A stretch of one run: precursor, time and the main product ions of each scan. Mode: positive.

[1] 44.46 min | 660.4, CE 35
{519.5, 13} | {642.4, 100}.

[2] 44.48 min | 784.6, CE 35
{234.6, 6} | {374.3, 7} | {385.4, 11} | {386.4, 7} | {387.6, 12} | {392.4, 4} | {461.3, 4} | {488.4, 6} | {502.5, 19} | {504.7, 13} | {522.5, 15} | {526.4, 4} | {528.5, 7} | {548.6, 4} | {574.9, 5} | {599.6, 4} | {600.7, 13} | {601.8, 13} | {618.3, 4} | {641.1, 4} | {641.8, 11} | {642.5, 61} | {643.5, 100} | {651.2, 6} | {678.6, 5} | {685.7, 14} | {686.7, 6} | {723.3, 4} | {724.4, 82} | {725.5, 36} | {740.5, 5} | {741.3, 5} | {752.4, 5} | {755.4, 5} | {765.2, 6} | {766.8, 9}.

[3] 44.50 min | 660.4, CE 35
{519.5, 12} | {642.4, 100}.

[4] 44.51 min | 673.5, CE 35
{263.2, 4} | {313.2, 5} | {335.6, 4} | {339.2, 4} | {369.3, 4} | {407.4, 4} | {425.5, 28} | {441.3, 4} | {454.9, 8} | {527.4, 4} | {557.6, 4} | {575.5, 100} | {587.6, 6} | {599.7, 7} | {613.6, 7} | {615.5, 3} | {637.4, 8} | {641.3, 4} | {654.2, 6} | {655.4, 22} | {656.2, 5}.

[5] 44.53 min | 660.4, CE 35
{519.5, 13} | {642.4, 100}.

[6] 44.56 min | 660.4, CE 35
{519.5, 12} | {642.4, 100}.

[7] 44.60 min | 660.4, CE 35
{519.4, 12} | {642.4, 100}.

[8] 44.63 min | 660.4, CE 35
{519.4, 12} | {642.5, 100}.

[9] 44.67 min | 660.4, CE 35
{519.4, 13} | {642.4, 100}.

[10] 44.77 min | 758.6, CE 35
{354.2, 15} | {420.4, 16} | {425.4, 15} | {465.5, 24} | {467.3, 30} | {471.5, 20} | {478.4, 62} | {479.2, 23} | {496.4, 100} | {497.5, 54} | {503.5, 59} | {504.4, 37} | {514.3, 15} | {521.5, 16} | {533.2, 18} | {534.5, 22} | {535.4, 37} | {536.7, 23} | {576.1, 35} | {597.4, 17} | {617.6, 33} | {618.8, 68} | {619.7, 20} | {620.7, 17} | {671.4, 17} | {688.6, 17} | {714.5, 33} | {715.6, 25} | {716.4, 55} | {717.7, 37} | {723.6, 52} | {727.6, 16} | {736.7, 14} | {741.0, 16} | {741.8, 62} | {743.4, 18}.

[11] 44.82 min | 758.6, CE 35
{351.2, 14} | {369.4, 16} | {387.4, 12} | {405.3, 13} | {443.4, 14} | {461.5, 13} | {465.3, 100} | {466.3, 20} | {478.5, 36} | {479.4, 23} | {496.4, 15} | {502.7, 16} | {533.4, 85} | {534.3, 19} | {575.7, 17} | {595.5, 18} | {612.6, 11} | {615.6, 15} | {616.5, 15} | {617.5, 8} | {618.8, 7} | {629.5, 11} | {637.5, 10} | {659.2, 8} | {669.3, 8} | {683.4, 9} | {691.7, 7} | {695.3, 14} | {697.5, 11} | {703.1, 11} | {710.8, 8} | {721.5, 27} | {722.3, 11} | {738.4, 13} | {739.5, 91} | {740.6, 22}.

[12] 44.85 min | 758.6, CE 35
{321.5, 7} | {333.4, 10} | {335.5, 11} | {351.4, 12} | {369.4, 18} | {399.4, 7} | {405.0, 8} | {413.1, 7} | {439.6, 11} | {443.5, 21} | {461.4, 23} | {465.4, 100} | {466.3, 51} | {476.4, 7} | {477.9, 15} | {479.0, 12} | {479.6, 9} | {496.5, 14} | {502.3, 28} | {533.5, 75} | {534.5, 34} | {535.4, 11} | {561.4, 9} | {600.6, 7} | {615.6, 22} | {647.7, 7} | {659.7, 7} | {698.8, 7} | {703.8, 15} | {721.6, 36} | {722.7, 9} | {723.5, 7} | {738.5, 19} | {739.5, 52} | {740.6, 35} | {741.6, 11}.

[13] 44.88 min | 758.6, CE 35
{261.1, 9} | {313.2, 8} | {369.5, 10} | {405.3, 10} | {443.5, 21} | {461.1, 22} | {465.3, 100} | {466.5, 25} | {467.3, 8} | {478.6, 8} | {479.6, 26} | {480.3, 18} | {496.1, 19} | {497.6, 17} | {502.7, 22} | {503.5, 10} | {533.4, 71} | {534.4, 20} | {610.7, 11} | {614.7, 14} | {615.5, 21} | {616.3, 12} | {625.6, 8} | {650.9, 9} | {663.7, 10} | {665.7, 7} | {668.4, 8} | {678.2, 7} | {703.7, 22} | {720.8, 10} | {721.7, 22} | {722.6, 18} | {723.4, 9} | {739.5, 69} | {740.4, 46} | {741.6, 11}.

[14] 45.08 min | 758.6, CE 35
{243.5, 9} | {336.5, 8} | {369.5, 9} | {377.5, 11} | {406.5, 9} | {411.5, 9} | {443.5, 15} | {447.7, 9} | {461.1, 19} | {462.3, 16} | {465.3, 11} | {468.2, 9} | {478.7, 37} | {479.7, 8} | {496.6, 100} | {497.7, 21} | {502.5, 88} | {519.5, 9} | {533.1, 8} | {534.5, 22} | {593.5, 10} | {601.5, 9} | {616.2, 12} | {617.2, 14} | {617.9, 23} | {650.7, 10} | {661.6, 8} | {695.6, 10} | {700.7, 16} | {712.6, 10} | {714.4, 18} | {722.3, 23} | {723.0, 12} | {727.2, 10} | {740.6, 69} | {741.6, 9}.

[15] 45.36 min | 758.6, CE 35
{236.9, 9} | {351.2, 10} | {369.4, 17} | {387.3, 11} | {391.4, 9} | {405.4, 18} | {443.4, 31} | {461.5, 29} | {462.6, 18} | {475.5, 10} | {478.8, 33} | {480.5, 18} | {496.4, 23} | {502.4, 58} | {503.5, 22} | {543.6, 10} | {595.6, 12} | {615.6, 30} | {616.8, 16} | {645.8, 15} | {660.5, 13} | {673.6, 10} | {682.6, 12} | {695.4, 21} | {697.5, 35} | {703.6, 12} | {709.7, 9} | {716.5, 12} | {721.9, 53} | {722.7, 19} | {723.8, 11} | {725.7, 10} | {738.5, 31} | {739.4, 100} | {740.6, 51} | {741.5, 12}.

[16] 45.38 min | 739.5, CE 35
{595.7, 3} | {597.5, 100} | {598.5, 10}.

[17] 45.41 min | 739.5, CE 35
{595.6, 4} | {597.5, 100} | {598.5, 11}.

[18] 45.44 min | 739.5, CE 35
{595.6, 4} | {597.5, 100} | {598.6, 13}.

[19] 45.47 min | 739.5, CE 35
{595.6, 3} | {597.5, 100} | {598.5, 11}.

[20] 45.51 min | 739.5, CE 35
{595.6, 4} | {597.5, 100} | {598.6, 11}.

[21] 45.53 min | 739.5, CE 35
{595.7, 3} | {597.5, 100} | {598.5, 12}.

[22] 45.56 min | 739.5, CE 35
{595.6, 3} | {597.5, 100} | {598.6, 13}.

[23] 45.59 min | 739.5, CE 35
{597.5, 100} | {598.6, 13}.

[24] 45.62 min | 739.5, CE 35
{597.5, 100} | {598.5, 12}.

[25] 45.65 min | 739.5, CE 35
{595.6, 3} | {596.9, 10} | {597.5, 100} | {598.5, 10}.

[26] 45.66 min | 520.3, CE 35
{184.1, 30} | {502.4, 100}.

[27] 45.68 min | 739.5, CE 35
{597.5, 100} | {598.5, 9}.

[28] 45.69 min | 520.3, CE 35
{184.1, 27} | {502.5, 100}.

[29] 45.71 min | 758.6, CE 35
{281.4, 11} | {283.1, 10} | {293.6, 11} | {319.3, 10} | {337.4, 12} | {339.3, 14} | {351.3, 28} | {352.3, 17} | {363.3, 25} | {369.4, 22} | {387.2, 23} | {405.4, 23} | {443.5, 27} | {461.4, 84} | {462.3, 15} | {477.7, 10} | {479.5, 26} | {496.5, 16} | {502.4, 24} | {509.5, 11} | {527.5, 13} | {593.0, 11} | {616.7, 16} | {625.5, 22} | {647.3, 11} | {659.5, 22} | {699.3, 10} | {703.3, 33} | {704.0, 16} | {713.9, 24} | {721.6, 40} | {722.6, 49} | {738.5, 40} | {739.5, 100} | {740.5, 76} | {741.5, 27}.

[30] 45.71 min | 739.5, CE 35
{597.0, 10} | {597.6, 100} | {598.5, 13}.

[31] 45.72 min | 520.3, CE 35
{184.0, 27} | {502.4, 100}.

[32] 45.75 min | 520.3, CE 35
{184.1, 27} | {502.4, 100}.

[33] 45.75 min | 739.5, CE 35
{597.5, 100} | {598.6, 11}.

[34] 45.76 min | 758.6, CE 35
{260.5, 7} | {307.3, 7} | {321.5, 7} | {323.3, 7} | {335.3, 28} | {369.3, 13} | {405.2, 18} | {425.4, 10} | {443.5, 15} | {461.3, 44} | {462.4, 19} | {475.8, 8} | {477.5, 13} | {478.8, 27} | {479.5, 18} | {496.3, 22} | {502.2, 8} | {502.9, 14} | {595.4, 10} | {600.5, 7} | {647.6, 8} | {658.6, 9} | {669.6, 7} | {673.5, 8} | {679.4, 12} | {680.5, 14} | {685.6, 7} | {697.2, 17} | {699.1, 8} | {703.5, 18} | {704.6, 14} | {721.5, 49} | {722.6, 29} | {738.4, 17} | {739.6, 100} | {740.5, 68}.

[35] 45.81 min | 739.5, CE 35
{595.6, 3} | {597.5, 100} | {598.5, 12}.

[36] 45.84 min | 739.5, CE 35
{597.5, 100} | {598.5, 11}.

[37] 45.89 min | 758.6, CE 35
{277.3, 8} | {335.5, 13} | {341.4, 9} | {349.1, 6} | {351.3, 17} | {369.4, 17} | {375.3, 5} | {387.4, 18} | {389.3, 9} | {393.4, 10} | {405.4, 17} | {406.6, 7} | {415.3, 6} | {425.5, 10} | {443.4, 38} | {461.4, 49} | {462.4, 11} | {478.7, 17} | {479.4, 21} | {496.5, 12} | {502.0, 9} | {502.7, 10} | {575.8, 10} | {617.1, 12} | {629.6, 7} | {647.6, 5} | {650.7, 7} | {679.5, 13} | {697.4, 6} | {703.4, 21} | {704.6, 6} | {720.9, 6} | {721.5, 32} | {722.5, 20} | {739.4, 100} | {740.5, 47}.

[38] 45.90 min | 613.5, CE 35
{333.3, 3} | {335.4, 5} | {336.4, 5} | {337.4, 3} | {338.4, 5} | {384.5, 3} | {476.5, 5} | {489.5, 5} | {490.6, 4} | {492.5, 4} | {503.5, 6} | {504.6, 17} | {518.5, 5} | {521.6, 13} | {522.6, 40} | {530.6, 5} | {539.5, 8} | {540.6, 24} | {544.6, 5} | {557.6, 4} | {558.6, 6} | {560.6, 5} | {578.6, 10} | {595.8, 35} | {596.6, 100}.

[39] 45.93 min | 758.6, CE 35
{301.4, 5} | {317.2, 9} | {325.5, 7} | {333.2, 5} | {335.4, 15} | {351.4, 23} | {357.3, 6} | {363.2, 6} | {369.3, 21} | {385.4, 5} | {387.4, 15} | {388.4, 5} | {403.2, 5} | {405.3, 14} | {425.4, 7} | {443.4, 36} | {461.3, 50} | {462.4, 15} | {478.7, 16} | {479.4, 25} | {595.3, 7} | {615.6, 6} | {617.4, 14} | {629.2, 6} | {659.7, 5} | {665.7, 7} | {679.5, 7} | {680.5, 8} | {683.5, 6} | {697.6, 8} | {703.6, 17} | {704.5, 5} | {721.5, 56} | {722.7, 9} | {739.5, 100} | {740.5, 42}.

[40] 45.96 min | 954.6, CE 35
{295.2, 5} | {417.7, 3} | {517.6, 10} | {521.1, 6} | {539.7, 5} | {595.5, 16} | {613.5, 100} | {629.5, 4} | {633.7, 9} | {671.5, 14} | {694.5, 3} | {698.5, 3} | {757.5, 18} | {771.9, 5} | {852.8, 6} | {869.4, 5} | {896.0, 7} | {897.6, 6} | {909.7, 7} | {935.8, 12}.

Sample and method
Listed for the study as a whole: Medicago truncatula, blank sample
Mass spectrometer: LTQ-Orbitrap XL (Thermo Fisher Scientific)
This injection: tissue: shoot; organism: Medicago truncatula; cultivar: Jemalong A17; treatment: 34S-labeled
Project: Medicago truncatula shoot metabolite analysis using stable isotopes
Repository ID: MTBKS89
